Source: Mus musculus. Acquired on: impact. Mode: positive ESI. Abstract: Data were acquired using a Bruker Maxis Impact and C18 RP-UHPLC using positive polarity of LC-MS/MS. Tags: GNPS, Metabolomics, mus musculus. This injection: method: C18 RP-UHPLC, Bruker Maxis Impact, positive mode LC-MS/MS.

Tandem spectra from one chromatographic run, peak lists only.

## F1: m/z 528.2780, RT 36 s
'145.0553' '6'
'157.1048' '6'
'199.1081' '6'
'215.1399' '6'
'227.1032' '8'
'241.1281' '30'
'242.1350' '9'
'243.1338' '7'
'258.1550' '6'
'259.1578' '5'
'269.1247' '17'
'286.1504' '24'
'354.2076' '5'
'371.1740' '6'
'371.2383' '35'
'381.2201' '5'
'382.2031' '5'
'383.2078' '5'
'398.2581' '6'
'399.2373' '10'
'483.2527' '11'
'484.2538' '6'
'500.2837' '100'
'501.2867' '28'
'528.2772' '68'

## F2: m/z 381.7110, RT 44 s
'70.0654' '4'
'84.0464' '6'
'84.0814' '8'
'91.0549' '11'
'119.0494' '19'
'128.0819' '4'
'129.0669' '7'
'129.1018' '34'
'136.0752' '100'
'137.0784' '12'
'146.0926' '6'
'147.0430' '8'
'181.0948' '7'
'211.1190' '5'
'215.1401' '17'
'239.1495' '9'
'240.1345' '11'

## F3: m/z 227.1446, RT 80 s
'83.0610' '5'
'86.0987' '18'
'95.0614' '5'
'110.0717' '100'
'111.0768' '5'
'156.0761' '37'

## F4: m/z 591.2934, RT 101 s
'70.0663' '10'
'110.0708' '48'
'129.1012' '10'
'148.0597' '10'
'157.0963' '22'
'178.1351' '15'
'185.0916' '31'
'223.1554' '84'
'224.1540' '10'
'235.0921' '28'
'239.1485' '12'
'240.1323' '12'
'251.1506' '41'
'332.1455' '100'
'333.1505' '11'
'361.1999' '30'
'376.1913' '22'
'376.6927' '10'
'379.2112' '13'
'411.7281' '14'
'412.2274' '10'
'424.7125' '29'
'425.2197' '14'
'460.2521' '10'
'484.2073' '10'
'501.2338' '11'
'582.2883' '10'
'591.2936' '40'

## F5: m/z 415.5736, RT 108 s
'70.0664' '10'
'72.0826' '5'
'84.0819' '17'
'86.0954' '7'
'104.0526' '10'
'110.0729' '9'
'127.0875' '20'
'129.1017' '100'
'130.0890' '7'
'130.1031' '14'
'147.1083' '7'
'157.0952' '10'
'181.0971' '6'
'183.1489' '23'
'211.1436' '10'
'216.1335' '19'
'244.1647' '25'
'297.1998' '6'

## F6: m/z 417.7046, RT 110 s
'84.0827' '9'
'110.0700' '9'
'127.0860' '13'
'129.1031' '100'
'130.0842' '4'
'130.1039' '5'
'147.1154' '9'
'155.1155' '6'
'157.0967' '7'
'175.0889' '8'
'183.1492' '34'
'184.1531' '4'
'199.0699' '4'
'211.1442' '14'
'216.1365' '12'
'226.1570' '8'
'244.1655' '37'
'297.1847' '4'

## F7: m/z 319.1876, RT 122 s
'70.0666' '8'
'72.0823' '18'
'84.0793' '11'
'86.0986' '13'
'112.0881' '6'
'115.0868' '10'
'119.0497' '6'
'136.0752' '17'
'156.1205' '5'
'158.0892' '12'
'171.0989' '100'
'172.1032' '18'
'175.1195' '14'
'182.0837' '6'
'202.1229' '5'
'227.1151' '16'
'245.1230' '15'
'262.1499' '23'
'278.1524' '6'

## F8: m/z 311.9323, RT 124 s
'61.0132' '4'
'70.0664' '9'
'72.0819' '16'
'84.0817' '33'
'86.0969' '7'
'127.0897' '5'
'129.1015' '100'
'130.0919' '8'
'147.1095' '12'
'155.0833' '5'
'169.0992' '4'
'175.0900' '5'
'195.1100' '6'
'205.0986' '7'
'216.1339' '16'
'226.1537' '6'
'244.1632' '13'
'297.1882' '7'

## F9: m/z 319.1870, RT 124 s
'70.0659' '6'
'72.0838' '5'
'84.0821' '5'
'112.0846' '7'
'115.0842' '10'
'129.1016' '13'
'136.0756' '13'
'171.0989' '100'
'172.1009' '6'
'175.1159' '5'
'227.1142' '5'
'255.1104' '7'
'262.1518' '5'

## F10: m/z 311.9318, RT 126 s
'72.0833' '5'
'84.0827' '17'
'104.0522' '7'
'120.0793' '6'
'129.1025' '100'
'130.0853' '11'
'130.1044' '12'
'141.1016' '5'
'147.1148' '11'
'155.1189' '7'
'157.0967' '5'
'198.1227' '5'
'210.1612' '6'
'216.1310' '7'
'244.1644' '23'

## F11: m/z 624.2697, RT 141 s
'136.0751' '36'
'157.0969' '7'
'159.0758' '4'
'177.0866' '10'
'185.0916' '14'
'187.0704' '5'
'274.1392' '59'
'275.1415' '8'
'437.2030' '5'
'477.9883' '4'
'540.0054' '11'
'622.0281' '100'

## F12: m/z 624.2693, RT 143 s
'136.0753' '52'
'137.0785' '5'
'157.0963' '10'
'159.0760' '6'
'177.0864' '13'
'185.0915' '21'
'187.0712' '6'
'274.1390' '78'
'275.1420' '10'
'350.1339' '4'
'437.2027' '6'
'477.9873' '4'
'540.0046' '11'
'558.0157' '4'
'622.0280' '100'

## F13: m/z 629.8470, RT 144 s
'84.0809' '8'
'129.1019' '100'
'130.1046' '6'
'136.0749' '23'
'137.0797' '5'
'141.1008' '6'
'147.0753' '6'
'169.0952' '4'
'200.1383' '22'
'207.1124' '11'
'240.1338' '8'
'315.1643' '5'
'339.2037' '4'
'363.2037' '6'
'448.7509' '7'
'449.2527' '7'
'512.7976' '16'
'513.2991' '9'
'629.8476' '48'

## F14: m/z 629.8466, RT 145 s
'84.0813' '10'
'129.1015' '100'
'130.1061' '8'
'136.0737' '16'
'169.0962' '4'
'200.1387' '26'
'207.1108' '13'
'235.1051' '7'
'240.1302' '7'
'315.1653' '7'
'363.2042' '4'
'448.7507' '10'
'449.2532' '9'
'495.3009' '7'
'504.2882' '4'
'512.7972' '18'
'513.3041' '5'
'629.8450' '34'

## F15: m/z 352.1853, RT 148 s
'86.0968' '41'
'119.0484' '6'
'123.0430' '9'
'136.0748' '100'
'137.0779' '8'
'143.1169' '11'
'147.0428' '8'
'165.0536' '58'
'166.0569' '6'
'171.1118' '8'
'182.0800' '89'
'183.0835' '8'
'193.0961' '35'
'239.1015' '32'

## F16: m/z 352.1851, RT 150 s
'86.0968' '47'
'119.0484' '6'
'123.0432' '10'
'136.0747' '100'
'137.0779' '9'
'143.1164' '9'
'147.0429' '7'
'165.0534' '55'
'166.0570' '5'
'171.1114' '6'
'182.0801' '74'
'183.0830' '7'
'193.0961' '26'
'239.1013' '21'

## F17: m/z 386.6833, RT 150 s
'70.0659' '6'
'115.0859' '5'
'119.0486' '8'
'123.0435' '8'
'136.0747' '73'
'137.0775' '6'
'147.0431' '5'
'157.0965' '9'
'165.0534' '18'
'182.0801' '9'
'185.0938' '10'
'209.1019' '12'
'227.1124' '100'
'228.1155' '10'
'244.1389' '62'
'245.1406' '7'
'379.2069' '29'
'380.2090' '6'

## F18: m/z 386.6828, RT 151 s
'70.0660' '10'
'91.0540' '4'
'115.0859' '6'
'119.0482' '9'
'123.0428' '9'
'136.0745' '75'
'137.0775' '8'
'138.0655' '4'
'147.0429' '5'
'157.0964' '9'
'165.0531' '18'
'182.0805' '8'
'185.0931' '11'
'209.1019' '13'
'227.1122' '100'
'228.1147' '11'
'244.1385' '55'
'245.1409' '6'
'275.1481' '4'
'379.2065' '27'
'380.2102' '5'

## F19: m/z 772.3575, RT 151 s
'136.0743' '1'
'157.0961' '1'
'185.0913' '3'
'202.1173' '1'
'203.1000' '1'
'227.1122' '11'
'228.1138' '1'
'244.1385' '6'
'245.1408' '1'
'261.1209' '1'
'269.1106' '2'
'348.1555' '1'
'362.1782' '1'
'366.1639' '11'
'367.1682' '3'
'379.2059' '3'
'380.2081' '1'
'390.1750' '3'
'407.2016' '4'
'408.2031' '1'
'529.2263' '3'
'530.2305' '1'
'609.2951' '7'
'610.2985' '2'
'742.3506' '1'
'754.3481' '1'
'755.3349' '1'
'772.3574' '100'

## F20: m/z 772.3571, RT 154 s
'182.0786' '2'
'227.1114' '13'
'242.1451' '3'
'244.1386' '9'
'269.1086' '3'
'327.1281' '2'
'360.1585' '2'
'366.1638' '14'
'367.1649' '3'
'379.2068' '3'
'390.1714' '3'
'407.1990' '3'
'422.1674' '2'
'423.2193' '2'
'424.2493' '2'
'428.1737' '3'
'429.0965' '2'
'446.1877' '3'
'529.2284' '4'
'553.2999' '3'
'609.2947' '8'
'610.2928' '2'
'672.3473' '7'
'673.3574' '4'
'769.3326' '4'
'770.3275' '8'
'772.3570' '100'

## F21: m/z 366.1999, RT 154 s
'86.0965' '71'
'119.0483' '5'
'123.0429' '9'
'136.0744' '78'
'137.0776' '7'
'147.0426' '7'
'157.1321' '42'
'165.0531' '57'
'166.0560' '5'
'182.0797' '100'
'183.0826' '9'
'185.1277' '10'
'207.1112' '7'
'253.1164' '22'

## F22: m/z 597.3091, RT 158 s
'101.0706' '2'
'115.0854' '1'
'120.0796' '8'
'165.1003' '2'
'166.0850' '2'
'185.1012' '2'
'231.1108' '2'
'240.1431' '2'
'245.1259' '3'
'276.1316' '6'
'277.1166' '7'
'286.1485' '3'
'287.1477' '23'
'288.1508' '4'
'294.1422' '4'
'304.1740' '11'
'305.1767' '2'
'322.1845' '3'
'404.2371' '2'
'415.2054' '3'
'416.1913' '3'
'432.2321' '3'
'433.2164' '9'
'434.2191' '2'
'450.2423' '22'
'451.2453' '5'
'580.2839' '2'
'597.3093' '100'

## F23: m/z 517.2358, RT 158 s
'70.0656' '14'
'145.0592' '25'
'146.0589' '5'
'157.0957' '47'
'158.0992' '5'
'159.0901' '26'
'167.0793' '22'
'185.0904' '36'
'188.0685' '80'
'189.0715' '9'
'196.1057' '5'
'205.0949' '82'
'206.0986' '11'
'216.0955' '15'
'224.1009' '67'
'225.1045' '7'
'242.1109' '100'
'243.1137' '13'
'276.1318' '28'
'285.1525' '54'
'286.1566' '9'
'313.1472' '62'
'314.1502' '10'
'331.1575' '7'
'333.1541' '7'
'420.1838' '9'
'430.1682' '5'
'517.2355' '45'

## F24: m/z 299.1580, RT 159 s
'70.0657' '5'
'84.0442' '4'
'103.0534' '18'
'112.0859' '8'
'120.0795' '100'
'121.0826' '9'
'157.1066' '7'
'166.0842' '4'
'185.1012' '4'
'228.0995' '5'
'245.1258' '4'
'287.1473' '18'

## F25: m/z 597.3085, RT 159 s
'101.0701' '2'
'115.0856' '2'
'120.0795' '9'
'165.1004' '2'
'166.0843' '2'
'185.1012' '2'
'231.1102' '2'
'240.1428' '2'
'245.1259' '3'
'276.1312' '7'
'277.1160' '7'
'286.1485' '3'
'287.1474' '24'
'288.1501' '5'
'294.1421' '4'
'304.1736' '11'
'305.1759' '2'
'322.1843' '4'
'404.2362' '2'
'415.2050' '3'
'416.1907' '3'
'432.2310' '2'
'433.2162' '9'
'434.2188' '2'
'450.2414' '23'
'451.2447' '5'
'580.2823' '2'
'597.3083' '100'

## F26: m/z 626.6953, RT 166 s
'86.0959' '18'
'102.0534' '19'
'110.0703' '33'
'115.0852' '34'
'129.1007' '24'
'132.1000' '21'
'198.1219' '20'
'226.1163' '51'
'231.1218' '34'
'231.1678' '30'
'258.1065' '18'
'338.1335' '19'
'351.2294' '22'
'355.1571' '41'
'422.2586' '20'
'431.9249' '21'
'463.9412' '18'
'488.7959' '34'
'491.3132' '22'
'506.9599' '21'
'519.3103' '52'
'549.6398' '60'
'549.9757' '59'
'550.3071' '42'
'582.9969' '20'
'590.3389' '28'
'623.0247' '100'
'624.0277' '97'

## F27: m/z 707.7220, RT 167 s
'148.0585' '31'
'203.0634' '30'
'226.1164' '50'
'228.0478' '30'
'228.1314' '25'
'231.1211' '19'
'245.0735' '54'
'262.0999' '78'
'355.1575' '62'
'375.1820' '26'
'428.2098' '19'
'454.2227' '21'
'506.9614' '32'
'519.3101' '43'
'549.6409' '71'
'549.9747' '53'
'550.3099' '31'
'582.6624' '28'
'582.9947' '38'
'583.3317' '24'
'632.8845' '25'
'646.8799' '100'
'647.3816' '83'
'647.8848' '33'
'658.7014' '26'
'659.0333' '25'
'702.0483' '27'
'707.7238' '33'

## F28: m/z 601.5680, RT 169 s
'84.0805' '8'
'110.0701' '6'
'129.1006' '100'
'130.1032' '7'
'136.0742' '7'
'157.0951' '8'
'182.0795' '4'
'216.1318' '20'
'217.1320' '8'
'226.1523' '37'
'227.1548' '5'
'231.1212' '7'
'266.1582' '7'
'297.1887' '4'
'310.1722' '9'
'315.1984' '5'
'407.2252' '16'
'471.2856' '6'
'601.5685' '5'

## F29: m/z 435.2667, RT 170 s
'86.0963' '13'
'112.0853' '7'
'115.0850' '8'
'120.0792' '6'
'131.1163' '5'
'156.1098' '6'
'158.0902' '5'
'175.1166' '29'
'185.1009' '10'
'211.1414' '6'
'253.1629' '43'
'254.1638' '5'
'263.1361' '7'
'270.1891' '10'
'271.1737' '10'
'288.1994' '100'
'289.2028' '15'
'305.1573' '35'
'306.1605' '6'
'322.1851' '9'
'435.2662' '74'

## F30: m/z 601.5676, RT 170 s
'70.0657' '5'
'84.0803' '9'
'110.0698' '6'
'129.1003' '100'
'130.1034' '7'
'136.0735' '7'
'157.0953' '8'
'216.1316' '19'
'217.1314' '7'
'226.1521' '38'
'227.1546' '5'
'231.1216' '7'
'266.1570' '8'
'297.1885' '5'
'310.1721' '10'
'315.1986' '5'
'407.2242' '15'
'471.2872' '4'
'601.5669' '5'

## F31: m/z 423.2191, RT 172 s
'119.0476' '6'
'132.1000' '7'
'136.0738' '100'
'137.0771' '10'
'147.0421' '7'
'181.0947' '24'
'197.1259' '9'
'202.0836' '5'
'242.1468' '18'
'243.1315' '10'
'258.0728' '4'

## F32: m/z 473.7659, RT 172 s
'119.0475' '7'
'129.1006' '21'
'132.1000' '9'
'136.0739' '100'
'137.0773' '10'
'147.0420' '9'
'169.1312' '19'
'181.0949' '19'
'197.1259' '12'
'203.1363' '7'
'239.1476' '9'
'240.1315' '12'
'268.1634' '9'
'292.1254' '8'
'399.2552' '8'

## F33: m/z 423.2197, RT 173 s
'119.0479' '5'
'132.1002' '7'
'136.0740' '100'
'137.0773' '9'
'147.0421' '7'
'181.0950' '21'
'197.1265' '8'
'202.0841' '5'
'242.1472' '16'
'243.1318' '10'
'258.0730' '4'

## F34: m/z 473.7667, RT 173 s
'86.0964' '5'
'119.0478' '7'
'129.1006' '22'
'132.1003' '10'
'136.0740' '100'
'137.0772' '10'
'147.0419' '8'
'169.1312' '18'
'181.0951' '18'
'197.1264' '11'
'203.1366' '7'
'239.1476' '9'
'240.1320' '12'
'268.1635' '9'
'292.1253' '8'
'399.2563' '7'

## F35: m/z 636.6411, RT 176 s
'157.0952' '10'
'169.0952' '5'
'185.0899' '22'
'189.0848' '6'
'217.0794' '27'
'253.1152' '17'
'288.1162' '13'
'312.1155' '5'
'332.1567' '5'
'350.1674' '100'
'351.1706' '18'
'385.1689' '5'
'421.2043' '17'

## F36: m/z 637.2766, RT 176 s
'70.0657' '5'
'141.1007' '5'
'157.0953' '16'
'166.0843' '4'
'169.0951' '6'
'171.0743' '4'
'185.0900' '32'
'189.0848' '10'
'217.0794' '39'
'253.1154' '25'
'256.1264' '4'
'288.1160' '15'
'312.1159' '6'
'332.1570' '6'
'350.1675' '100'
'351.1704' '21'
'385.1685' '5'
'421.2042' '15'
'637.2766' '6'

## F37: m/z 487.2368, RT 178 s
'91.0537' '4'
'119.0474' '9'
'120.0792' '6'
'129.1003' '14'
'136.0737' '100'
'137.0766' '10'
'147.0419' '10'
'165.0527' '5'
'181.0947' '14'
'182.0790' '7'
'198.1208' '5'
'226.1155' '12'
'239.1469' '6'
'240.1313' '8'
'292.1255' '13'
'293.1113' '7'
'390.1614' '12'
'404.2243' '6'
'407.1876' '11'

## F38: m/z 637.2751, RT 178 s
'70.0654' '6'
'141.0999' '5'
'157.0950' '18'
'166.0840' '5'
'169.0945' '6'
'171.0733' '5'
'185.0897' '34'
'186.0923' '4'
'189.0845' '12'
'217.0787' '44'
'218.0829' '4'
'253.1148' '27'
'254.1183' '4'
'256.1261' '5'
'288.1155' '16'
'312.1143' '6'
'332.1561' '6'
'350.1666' '100'
'351.1697' '21'
'421.2030' '13'
'637.2756' '5'

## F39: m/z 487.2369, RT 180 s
'91.0535' '4'
'119.0479' '9'
'120.0791' '5'
'129.1005' '15'
'136.0738' '100'
'137.0768' '10'
'147.0417' '11'
'165.0526' '5'
'181.0949' '13'
'182.0792' '6'
'198.1205' '5'
'226.1154' '11'
'239.1469' '7'
'240.1316' '8'
'247.1042' '4'
'292.1257' '12'
'293.1107' '6'
'390.1610' '11'
'404.2243' '6'
'407.1877' '11'

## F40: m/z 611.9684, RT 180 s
'110.0702' '76'
'129.0995' '34'
'136.0736' '33'
'165.0534' '15'
'178.1315' '20'
'182.0782' '23'
'223.1518' '100'
'224.1548' '15'
'239.1003' '17'
'239.1459' '15'
'240.1312' '13'
'251.1469' '49'
'309.6680' '16'
'318.6718' '12'
'356.1508' '17'
'361.1949' '38'
'373.1745' '13'
'376.1855' '48'
'376.6864' '22'
'379.2045' '21'
'411.7225' '52'
'412.2237' '26'
'424.7105' '13'
'425.7192' '20'
'453.2039' '17'
'470.2289' '13'
'492.7359' '40'
'493.2386' '17'

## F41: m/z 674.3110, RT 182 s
'70.0655' '10'
'101.0696' '7'
'129.1017' '7'
'171.0739' '17'
'183.1470' '81'
'184.1501' '10'
'185.1626' '6'
'200.1002' '47'
'201.0849' '53'
'202.0856' '7'
'211.1423' '47'
'212.1442' '7'
'218.1108' '77'
'219.0765' '40'
'219.1141' '7'
'228.1690' '14'
'242.1478' '9'
'247.0719' '35'
'331.1935' '10'
'339.1990' '66'
'340.2023' '15'
'344.1232' '49'
'345.1266' '7'
'411.2203' '14'
'428.2455' '100'
'429.2478' '27'
'454.2218' '6'
'457.2076' '11'

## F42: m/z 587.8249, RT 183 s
'86.0961' '69'
'102.0542' '47'
'110.0699' '60'
'212.0903' '32'
'226.1157' '80'
'228.1313' '32'
'229.1151' '39'
'231.1212' '75'
'244.0895' '41'
'246.1445' '35'
'251.1528' '37'
'294.1411' '34'
'355.1572' '94'
'382.2509' '35'
'422.2594' '48'
'431.9245' '49'
'454.2256' '32'
'463.9401' '37'
'464.2755' '32'
'488.7953' '45'
'491.3158' '44'
'506.9610' '37'
'519.3091' '100'
'549.6411' '94'
'549.9746' '92'
'550.3092' '57'
'582.6624' '34'
'582.9969' '38'

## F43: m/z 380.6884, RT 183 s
'84.0443' '6'
'103.0529' '8'
'112.0856' '7'
'115.0855' '5'
'119.0485' '7'
'120.0792' '100'
'121.0824' '9'
'123.0427' '6'
'129.1004' '6'
'136.0743' '35'
'157.1062' '8'
'165.0521' '11'
'182.0792' '6'
'185.1006' '10'
'228.0995' '4'
'245.1246' '9'
'287.1469' '58'
'288.1501' '10'
'304.1732' '21'
'313.1588' '5'
'321.2005' '6'

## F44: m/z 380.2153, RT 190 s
'84.0803' '5'
'86.0960' '31'
'110.0704' '7'
'119.0483' '5'
'120.0799' '8'
'129.0998' '13'
'136.0741' '100'
'137.0583' '31'
'147.0428' '7'
'151.0749' '5'
'157.1321' '17'
'179.0685' '57'
'180.0711' '6'
'185.1281' '6'
'196.0944' '86'
'197.0989' '9'
'207.1070' '8'
'267.1314' '13'

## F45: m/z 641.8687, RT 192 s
'129.1011' '4'
'147.0755' '25'
'173.1275' '15'
'201.1224' '8'
'216.0966' '5'
'227.1017' '7'
'244.1277' '100'
'245.1307' '12'

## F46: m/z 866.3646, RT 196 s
'136.0748' '15'
'185.0909' '4'
'205.0962' '7'
'224.1019' '5'
'242.1124' '10'
'285.1544' '8'
'313.1493' '30'
'314.1526' '5'
'350.1333' '7'
'499.2232' '6'
'517.2386' '100'
'518.2414' '29'
'519.2437' '5'
'634.2812' '4'
'662.2757' '18'
'663.2787' '7'
'680.3008' '11'
'681.3045' '5'
'866.3645' '16'

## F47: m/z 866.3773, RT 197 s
'136.0769' '18'
'185.0938' '5'
'205.0991' '8'
'224.1050' '5'
'242.1160' '12'
'285.1585' '9'
'313.1540' '33'
'314.1567' '5'
'350.1384' '8'
'499.2303' '6'
'517.2462' '100'
'518.2493' '29'
'519.2512' '5'
'634.2897' '4'
'662.2853' '17'
'663.2886' '6'
'680.3109' '11'
'681.3145' '5'
'866.3773' '14'

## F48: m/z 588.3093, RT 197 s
'70.0673' '12'
'120.0820' '9'
'129.1031' '4'
'156.0784' '4'
'166.0875' '30'
'169.1349' '97'
'170.1382' '10'
'181.0990' '19'
'197.1301' '72'
'198.1330' '9'
'199.1094' '4'
'209.0944' '24'
'229.1198' '4'
'263.1415' '100'
'264.1447' '18'
'298.1793' '5'
'326.1743' '57'
'327.1768' '10'
'374.1749' '12'
'392.1854' '11'
'588.3082' '20'

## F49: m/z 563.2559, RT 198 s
'120.0819' '100'
'121.0852' '10'
'136.0768' '81'
'137.0802' '8'
'165.0561' '4'
'182.0828' '17'
'207.1147' '75'
'208.1180' '10'
'235.1100' '31'
'236.1128' '5'
'283.1471' '13'
'329.1529' '39'
'330.1562' '8'

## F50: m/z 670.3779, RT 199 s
'70.0672' '29'
'84.0464' '31'
'101.0726' '32'
'105.0670' '26'
'129.1038' '78'
'183.1513' '28'
'198.1261' '31'
'200.1053' '97'
'201.0895' '100'
'216.1005' '69'
'216.1370' '65'
'218.1161' '44'
'226.1214' '90'
'303.1338' '28'
'354.2179' '67'
'370.7232' '43'
'425.2573' '49'
'431.2307' '23'
'480.2275' '23'
'497.2530' '31'
'512.2892' '26'
'524.3260' '42'
'530.3005' '77'
'627.3561' '28'
'632.3834' '47'
'632.8841' '32'
'643.3856' '78'
'644.3877' '29'

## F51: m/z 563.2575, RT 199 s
'120.0823' '100'
'121.0854' '10'
'136.0771' '83'
'137.0802' '8'
'182.0833' '15'
'207.1152' '70'
'208.1182' '9'
'235.1103' '26'
'283.1472' '11'
'329.1538' '32'
'330.1569' '7'
